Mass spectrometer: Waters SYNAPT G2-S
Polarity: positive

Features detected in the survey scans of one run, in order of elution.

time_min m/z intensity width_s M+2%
0.71 183.113 3.4e2 1 -
0.72 149.023 2.7e2 3 -
0.72 365.103 1.8e2 1 -
0.72 195.122 1.5e2 1 -
0.73 177.126 9.1e1 1 -
0.73 450.020 8.1e1 1 -
0.73 380.121 6.6e1 1 -
0.73 161.096 1.8e2 1 -
0.73 768.109 1.4e2 2 -
0.74 149.026 1.9e2 3 -
0.74 517.697 1.6e2 1 -
0.74 132.103 1.3e2 1 -
0.74 429.038 1.1e2 2 -
0.74 210.113 9.1e1 2 -
0.75 759.229 2.0e2 2 -
0.75 187.127 1.2e2 1 -
0.75 122.061 1.6e2 2 -
0.75 126.022 1.3e2 2 -
0.75 191.145 1.2e2 2 -
0.76 508.005 2.0e2 2 -
0.76 171.149 3.0e2 1 -
0.76 450.018 2.2e2 1 -
0.76 111.092 1.9e2 1 -
0.77 768.124 3.1e2 1 -
0.77 149.023 2.5e2 1 -
0.77 136.932 2.2e2 3 -
0.77 161.096 1.4e2 3 -
0.78 125.026 2.1e2 2 -
0.78 159.058 1.1e2 4 -
0.78 429.041 1.7e2 4 -
0.78 385.065 1.2e2 2 -
0.79 171.150 2.5e2 3 -
0.79 517.699 1.2e2 3 -
0.80 384.567 2.8e2 2 -
0.80 149.024 2.9e2 1 -
0.80 197.128 1.5e2 4 -
0.80 105.034 7.9e1 2 -
0.81 84.996 1.2e2 3 -
0.81 150.113 3.7e2 1 -
0.81 170.129 9.7e1 2 -
0.82 768.119 2.9e2 1 -
0.82 83.999 8.6e1 3 -
0.82 126.022 1.3e2 3 -
0.82 768.135 1.2e2 2 -
0.83 140.003 2.7e2 4 -
0.83 136.931 1.4e2 2 -
0.83 149.025 2.4e2 1 -
0.83 281.101 1.4e2 2 -
0.83 301.074 9.6e1 1 -
0.83 450.020 1.5e2 5 -
0.83 170.129 1.2e2 1 -
0.83 99.980 1.2e2 1 -
0.83 129.104 1.1e2 1 -
0.84 128.954 2.4e2 4 -
0.84 170.097 1.8e2 1 -
0.84 384.562 3.0e2 1 -
0.84 177.128 1.0e2 2 -
0.84 125.025 9.6e1 2 -
0.85 161.098 1.1e2 1 -
0.85 197.129 1.4e2 3 -
0.85 195.122 1.2e2 4 -
0.85 152.058 1.1e2 4 -
0.85 132.102 1.0e2 4 -
0.85 111.092 3.2e2 2 -
0.85 159.116 7.3e1 1 -
0.86 126.078 1.4e2 5 -
0.86 101.008 7.9e1 2 -
0.86 210.113 2.0e2 3 -
0.90 171.152 2.3e2 2 -
0.90 413.267 1.2e2 5 -
0.90 139.052 1.0e2 1 -
0.90 143.020 9.9e1 2 -
0.90 170.097 1.3e2 3 -
0.90 121.039 1.8e2 1 -
0.90 450.013 1.3e2 2 -
0.91 161.095 1.5e2 3 -
0.91 429.040 9.4e1 4 -
0.91 240.984 8.2e1 1 -
0.92 149.023 2.5e2 2 -
0.92 197.127 1.1e2 1 -
0.92 101.009 1.2e2 2 -
0.92 136.930 1.2e2 2 -
0.93 517.694 1.5e2 2 -
0.93 99.980 9.4e1 2 -
0.94 192.158 7.8e1 1 -
0.94 177.127 2.4e2 1 -
0.94 126.022 1.2e2 4 -
0.94 365.104 1.4e2 1 -
0.94 159.058 2.0e2 1 -
0.94 158.013 1.6e2 1 -
0.95 140.003 2.2e2 1 -
0.95 161.097 3.0e2 1 -
0.96 157.043 4.0e2 2 -
0.96 183.112 3.7e2 1 -
0.96 150.113 2.3e2 1 -
0.97 101.009 1.1e2 1 -
0.97 508.004 1.7e2 1 -
0.97 759.229 2.5e2 2 -
0.98 429.037 2.1e2 6 -
0.98 517.691 1.5e2 4 -
0.98 171.148 2.6e2 1 -
0.98 132.103 1.6e2 4 -
0.98 261.127 2.4e2 1 -
0.98 181.107 1.6e2 1 -
0.98 122.061 1.5e2 2 -
0.98 139.998 5.6e1 2 -
0.99 768.113 2.8e2 1 -
0.99 391.554 1.9e2 2 -
0.99 365.109 8.6e1 1 -
1.00 111.092 2.2e2 1 -
1.00 768.124 2.6e2 1 -
1.00 187.126 2.1e2 1 -
1.00 281.102 1.4e2 3 -
1.00 338.967 8.0e1 2 -
1.00 660.861 1.2e2 3 -
1.00 177.127 2.0e2 2 -
1.01 179.108 8.5e1 2 -
1.01 126.023 2.2e2 2 -
1.01 170.098 1.3e2 1 -
1.01 413.268 8.7e1 2 -
1.01 161.097 2.0e2 2 -
1.02 142.035 1.4e2 1 -
1.02 136.076 8.3e1 2 -
1.03 159.059 1.6e2 3 -
1.03 170.129 8.4e1 1 -
1.03 135.044 8.2e1 3 -
1.03 384.564 2.7e2 1 -
1.04 508.000 2.9e2 1 -
1.04 182.191 1.3e2 1 -
1.04 140.001 3.7e2 2 -
1.04 102.969 1.8e2 1 -
1.04 170.098 2.0e2 1 -
1.04 99.979 1.2e2 5 -
1.05 759.228 1.2e2 6 -
1.05 122.060 1.0e2 4 -
1.06 384.566 3.2e2 1 -
1.06 429.041 2.9e2 5 -
1.06 450.017 2.1e2 4 -
1.07 149.024 3.4e2 3 -
1.07 768.118 3.3e2 4 -
1.07 256.965 2.2e2 5 -
1.07 240.987 1.2e2 3 -
1.07 139.051 1.1e2 1 -
1.07 82.998 3.6e2 4 -
1.07 195.121 2.6e2 3 -
1.07 164.920 1.1e2 3 -
1.07 413.268 7.9e1 3 -
1.07 121.040 1.0e2 2 -
1.08 125.027 2.0e2 3 -
1.08 152.057 1.3e2 4 -
1.08 177.127 1.6e2 3 -
1.08 101.009 1.2e2 2 -
1.08 152.084 8.3e1 3 -
1.11 105.033 1.4e2 4 -
1.11 261.128 1.4e2 3 -
1.11 384.563 2.6e2 3 -
1.11 150.113 3.8e2 5 -
1.11 171.150 3.7e2 5 -
1.11 219.058 1.6e2 3 -
1.11 197.125 1.5e2 3 -
1.12 800.107 2.0e2 4 -
1.12 769.128 1.1e2 1 -
1.12 508.003 4.4e2 4 -
1.12 365.104 2.5e2 2 -
1.12 816.095 1.0e2 3 -
1.13 187.126 1.8e2 4 -
1.13 157.042 4.3e2 2 -
1.13 164.921 1.2e2 1 -
1.13 139.051 1.0e2 2 -
1.13 222.110 9.7e1 2 -
1.13 768.112 2.6e2 2 -
1.13 391.560 2.2e2 2 -
1.14 768.125 3.7e2 2 -
1.14 159.059 2.6e2 2 -
1.15 183.113 3.1e2 8 -
1.15 164.928 1.9e2 1 -
1.15 210.113 1.0e2 2 -
1.15 182.190 1.1e2 2 -
1.16 280.093 4.3e2 2 -
1.16 517.693 1.6e2 4 -
1.16 293.111 7.8e1 2 -
1.16 186.911 1.4e2 2 -
1.16 170.129 2.5e2 2 -
1.16 226.906 1.8e2 1 -
1.17 103.013 2.6e2 1 -
1.17 164.931 2.6e2 1 -
1.17 203.052 2.0e2 1 -
1.17 274.912 3.9e2 3 -
1.17 164.920 2.3e2 2 -
1.17 268.999 1.7e2 2 -
1.17 219.057 1.3e2 2 -
1.18 144.928 1.4e2 3 -
1.18 168.985 2.7e2 3 -
1.18 170.098 2.2e2 2 -
1.18 365.105 3.9e2 1 -
1.19 384.565 2.5e2 2 -
1.19 344.984 3.2e2 3 -
1.19 316.921 2.4e2 1 -
1.19 340.885 1.6e2 2 -
1.19 429.041 1.1e2 2 -
1.19 150.110 1.1e2 2 -
1.19 274.909 3.3e2 3 -
1.19 413.268 3.1e2 2 -
1.19 203.052 2.2e2 1 -
1.19 340.881 2.2e2 1 -
1.19 159.059 1.9e2 1 -
1.19 161.096 1.8e2 5 -
1.19 199.183 2.2e2 2 -
1.19 186.912 1.5e2 2 -
1.19 103.013 9.7e1 2 -
1.20 62.982 1.6e2 1 -
1.20 316.919 9.0e1 2 -
1.21 177.127 1.8e2 2 -
1.21 183.113 2.9e2 1 -
1.21 111.092 2.5e2 2 -
1.21 147.003 2.8e2 1 -
1.21 391.553 1.8e2 1 -
1.22 341.091 8.2e1 1 -
1.22 348.068 3.5e2 2 -
1.23 508.004 2.4e2 1 -
1.23 140.002 3.7e2 1 -
1.24 186.913 1.8e2 5 -
1.24 210.113 1.6e2 1 -
1.24 102.969 8.2e1 1 -
1.24 274.912 1.7e2 1 -
1.24 365.105 2.9e2 2 -
1.24 301.078 2.1e2 2 -
1.24 429.035 1.9e2 1 -
1.24 126.021 1.4e2 2 -
1.25 202.922 1.5e2 1 -
1.25 144.927 1.2e2 1 -
1.25 187.144 1.0e2 1 -
1.25 164.127 9.8e1 2 -
1.25 99.978 8.1e1 1 -
1.25 308.885 1.6e2 1 -
1.26 280.099 3.5e2 1 -
1.26 82.998 3.2e2 2 -
1.26 170.097 1.6e2 3 -
1.26 150.113 3.6e2 2 -
1.26 135.044 9.8e1 2 -
1.26 84.996 7.2e1 1 -
1.27 384.565 3.3e2 1 -
1.27 768.119 2.8e2 2 -
1.27 256.964 1.9e2 5 -
1.27 170.129 1.5e2 7 -
1.28 262.980 2.1e2 4 -
1.28 102.968 7.2e1 2 -
1.29 341.092 9.3e1 4 -
1.29 84.000 5.5e1 3 -
1.29 159.059 3.3e2 3 -
1.29 142.036 1.1e2 4 -
1.32 171.149 2.4e2 2 -
1.32 384.561 4.3e2 2 -
1.33 450.019 1.7e2 2 -
1.33 759.230 1.2e2 1 -
1.33 135.045 1.2e2 1 -
1.33 157.043 2.5e2 1 -
1.33 183.115 2.2e2 1 -
1.33 125.026 1.4e2 8 -
1.33 429.239 1.3e2 4 -
1.34 129.104 1.0e2 2 -
1.34 768.129 2.8e2 4 -
1.34 161.096 2.5e2 5 -
1.34 301.078 1.5e2 6 -
1.34 384.566 3.7e2 1 -
1.34 101.008 1.3e2 5 -
1.35 102.968 1.5e2 3 -
1.36 183.113 3.0e2 2 -
1.36 517.696 1.7e2 2 -
1.36 348.070 1.4e2 1 -
1.36 240.986 1.3e2 2 -
1.36 181.110 1.1e2 3 -
1.37 104.994 1.6e2 3 -
1.37 268.894 5.4e1 1 -
1.37 149.024 2.9e2 5 -
1.37 164.928 1.2e2 1 -
1.37 413.267 1.8e2 2 -
1.38 256.963 2.4e2 1 -
1.38 126.078 1.4e2 2 -
1.38 139.051 8.9e1 2 -
1.38 140.002 3.0e2 5 -
1.38 199.183 1.6e2 1 -
1.38 83.999 1.1e2 3 -
1.39 296.186 7.1e1 2 -
1.40 159.057 2.4e2 1 -
1.40 450.021 1.1e2 1 -
1.40 175.053 1.0e2 1 -
1.40 111.092 2.4e2 1 -
1.40 508.003 1.4e2 4 -
1.40 348.066 9.6e1 2 -
1.40 413.268 8.4e1 3 -
1.41 301.076 1.6e2 2 -
1.41 136.931 1.9e2 2 -
1.41 132.102 1.2e2 2 -
1.41 274.912 7.9e1 3 -
1.42 126.077 6.4e1 1 -
1.42 163.039 9.8e1 2 -
1.42 268.892 9.1e1 1 -
1.42 159.060 1.7e2 3 -
1.42 384.562 1.4e2 3 -
1.42 296.957 1.2e2 1 -
1.43 171.149 3.7e2 1 -
1.43 119.037 1.0e2 1 -
1.43 164.931 2.2e2 1 -
1.43 143.020 9.7e1 2 -
1.43 121.041 9.6e1 2 -
1.44 122.061 2.5e2 2 -
1.44 104.993 1.9e2 6 -
1.44 768.114 1.8e2 1 -
1.44 155.119 1.3e2 1 -
1.44 125.027 1.2e2 1 -
1.44 429.040 1.5e2 1 -
1.44 186.914 1.1e2 2 -
1.45 149.023 2.3e2 2 -
1.45 159.117 1.3e2 1 -
1.45 195.120 8.8e1 2 -
1.45 126.023 1.6e2 1 -
1.45 105.034 1.1e2 2 -
1.46 177.128 2.7e2 1 -
1.46 171.150 2.6e2 1 -
1.46 384.567 2.4e2 2 -
1.46 759.225 1.6e2 2 -
1.46 197.129 1.7e2 2 -
1.46 348.071 9.2e1 2 -
1.46 450.023 1.2e2 1 -
1.47 768.108 7.3e1 1 -
1.47 220.970 2.0e2 1 -
1.47 508.001 1.6e2 1 -
1.48 142.034 1.6e2 2 -
1.48 126.022 2.0e2 2 -
1.49 161.096 1.7e2 2 -
1.49 70.065 9.6e1 1 -
1.50 183.113 2.9e2 2 -
1.50 384.568 2.0e2 2 -
1.50 170.129 1.8e2 1 -
1.50 149.024 2.8e2 2 -
1.50 769.128 7.7e1 4 -
1.51 102.968 2.3e2 4 -
1.51 101.010 2.1e2 4 -
1.51 84.000 1.3e2 3 -
1.51 338.967 1.3e2 4 -
1.53 171.148 2.7e2 2 -
1.53 99.978 2.0e2 3 -
1.53 262.979 1.9e2 2 -
1.54 179.108 8.3e1 3 -
1.54 177.127 2.1e2 1 -
1.54 139.051 1.3e2 1 -
1.54 197.129 1.3e2 4 -
1.54 156.077 8.7e1 3 -
1.55 222.112 1.5e2 1 -
1.55 468.586 3.1e2 2 -
1.55 183.114 2.5e2 3 -
1.55 136.064 2.4e2 1 -
1.56 151.040 1.1e2 2 -
1.56 159.117 8.8e1 1 -
1.56 301.074 8.6e1 2 -
1.56 240.986 2.9e2 1 -
1.56 84.996 1.6e2 2 -
1.57 429.041 2.5e2 1 -
1.57 180.979 1.4e2 1 -
1.57 121.040 1.2e2 2 -
1.58 161.098 1.4e2 1 -
1.58 768.121 2.9e2 1 -
1.59 508.004 3.1e2 1 -
1.59 517.701 2.2e2 1 -
1.59 172.945 1.8e2 1 -
1.59 132.103 1.6e2 2 -
1.59 413.264 1.3e2 2 -
1.59 198.978 2.2e2 1 -
1.59 579.105 7.5e1 1 -
1.60 468.580 2.4e2 2 -
1.60 126.077 2.0e2 1 -
1.60 111.092 2.2e2 4 -
1.60 158.013 1.2e2 3 -
1.61 183.112 3.5e2 1 -
1.61 150.113 4.3e2 3 -
1.61 171.149 3.4e2 2 -
1.61 159.059 1.4e2 1 -
1.61 101.009 1.4e2 4 -
1.62 83.999 1.9e2 3 -
1.62 99.979 1.5e2 3 -
1.62 177.127 1.1e2 3 -
1.63 179.106 1.0e2 2 -
1.63 508.001 1.5e2 3 -
1.64 768.132 1.5e2 3 -
1.64 163.039 8.7e1 2 -
1.64 384.560 2.5e2 6 -
1.64 84.996 1.6e2 1 -
1.65 152.058 1.6e2 1 -
1.65 365.108 5.1e1 1 -
1.65 429.037 2.1e2 2 -
1.65 135.044 1.4e2 1 -
1.65 197.128 2.3e2 2 -
1.65 384.565 4.2e2 1 -
1.66 150.113 3.5e2 2 -
1.66 180.976 8.7e1 2 -
1.66 133.066 9.7e1 1 -
1.66 157.042 3.6e2 2 -
1.66 159.060 3.5e2 1 -
1.67 210.112 1.0e2 2 -
